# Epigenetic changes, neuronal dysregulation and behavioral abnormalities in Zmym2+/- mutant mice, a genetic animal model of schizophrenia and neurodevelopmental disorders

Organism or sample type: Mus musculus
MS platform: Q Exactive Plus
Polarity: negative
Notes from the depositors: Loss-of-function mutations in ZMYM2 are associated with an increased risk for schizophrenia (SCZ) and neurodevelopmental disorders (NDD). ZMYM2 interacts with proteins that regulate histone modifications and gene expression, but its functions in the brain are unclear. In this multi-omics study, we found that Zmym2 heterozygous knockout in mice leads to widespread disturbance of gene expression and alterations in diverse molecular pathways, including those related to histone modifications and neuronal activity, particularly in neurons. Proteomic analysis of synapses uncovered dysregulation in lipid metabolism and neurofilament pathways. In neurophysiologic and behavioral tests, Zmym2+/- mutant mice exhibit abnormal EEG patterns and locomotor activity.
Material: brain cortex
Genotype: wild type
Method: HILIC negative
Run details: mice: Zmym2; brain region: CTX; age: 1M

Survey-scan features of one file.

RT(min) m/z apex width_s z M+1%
11.24 154.948 1.9e7 3 - -
11.24 175.043 2.5e6 7 - -
11.24 94.981 1.6e6 2 - -
11.30 94.981 1.5e6 3 - -
11.31 172.958 2.4e7 3 1 0
11.31 154.948 1.9e7 3 - -
11.34 94.981 1.5e6 1 - -
11.37 154.948 2.0e7 8 - -
11.38 172.958 2.6e7 9 - -
11.41 94.981 1.6e6 5 - -
11.53 172.958 2.5e7 5 - -
11.53 154.948 1.9e7 4 - -
11.58 94.981 1.6e6 2 - -
11.58 76.970 1.5e6 3 - -
11.65 154.948 1.9e7 7 - -
11.68 172.958 2.6e7 6 1 0
11.69 94.981 1.6e6 7 - -
11.71 94.981 1.6e6 2 - -
11.74 172.958 2.6e7 2 - -
11.76 94.981 1.5e6 3 - -
11.84 172.958 2.6e7 8 1 0
11.84 154.948 2.0e7 10 - -
11.86 94.981 1.6e6 7 - -
11.91 172.958 2.6e7 3 - -
11.91 154.948 2.0e7 3 - -
11.94 154.948 1.9e7 2 - -
11.94 172.958 2.5e7 2 - -
12.01 172.958 2.6e7 8 - -
12.05 154.948 2.0e7 8 - -
12.05 175.043 2.6e6 27 - -
12.09 154.948 1.8e7 2 - -
12.10 94.981 1.5e6 4 - -
12.12 172.958 2.4e7 3 - -
12.16 172.958 2.4e7 3 - -
12.22 173.958 2.7e6 200 - -
12.22 172.958 2.6e7 5 - -
12.29 154.948 1.8e7 2 - -
12.35 154.948 1.9e7 6 - -
12.35 172.958 2.6e7 8 1 0
12.41 175.043 2.4e6 2 - -
12.44 172.958 2.5e7 4 1 0
12.44 154.948 1.9e7 4 - -
12.45 94.981 1.5e6 6 - -
12.51 172.958 2.5e7 2 - -
12.55 154.948 2.0e7 5 1 0
12.55 175.043 2.6e6 14 - -
12.56 172.958 2.8e7 6 - -
12.61 94.981 1.6e6 4 - -
12.62 172.958 2.6e7 3 1 0
12.69 154.948 1.9e7 2 - -
12.71 172.958 2.7e7 6 - -
12.71 154.948 2.0e7 2 - -
12.72 94.981 1.5e6 4 - -
12.75 154.948 2.0e7 2 - -
12.78 154.948 1.9e7 3 - -
12.83 154.948 1.8e7 3 - -
12.86 172.958 2.6e7 3 - -
12.88 172.958 2.7e7 6 - -
12.88 154.948 1.9e7 5 - -
12.96 94.981 1.6e6 2 - -
13.03 94.981 1.6e6 2 - -
13.05 154.948 2.1e7 4 1 0
13.06 172.958 2.6e7 6 1 0
13.08 172.958 2.7e7 2 - -
13.08 154.948 2.0e7 2 - -
13.10 154.947 1.8e7 1 - -
13.12 172.958 2.7e7 6 - -
13.12 154.948 2.0e7 4 - -
13.12 175.043 2.7e6 50 - -
13.22 172.958 2.7e7 4 - -
13.22 154.948 2.1e7 3 - -
13.22 292.892 7.6e6 210 - -
13.22 155.947 2.2e6 293 - -
13.22 370.869 2.1e6 195 1 27
13.22 233.924 1.9e6 225 - -
13.22 293.891 1.5e6 210 - -
13.24 154.948 1.9e7 1 - -
13.25 76.970 1.7e6 4 - -
13.25 94.981 1.8e6 4 - -
13.28 172.958 2.7e7 15 - -
13.28 154.948 2.0e7 5 - -
13.31 94.981 1.6e6 3 - -
13.38 154.948 2.0e7 5 - -
13.42 154.948 2.1e7 2 - -
13.49 94.981 1.5e6 1 - -
13.54 154.948 2.1e7 6 - -
13.56 172.958 2.7e7 15 - -
13.59 94.981 1.5e6 4 - -
13.62 154.948 2.0e7 4 - -
13.65 154.947 1.9e7 1 - -
13.67 154.947 1.9e7 2 - -
13.73 154.947 1.9e7 2 - -
13.75 154.947 1.9e7 1 - -
13.76 76.970 1.5e6 2 - -
13.80 154.947 2.1e7 3 - -
13.81 94.981 1.7e6 6 - -
13.82 172.958 3.0e7 4 - -
13.83 154.947 2.2e7 2 - -
13.84 76.970 1.7e6 4 - -
13.87 94.981 2.0e6 4 - -
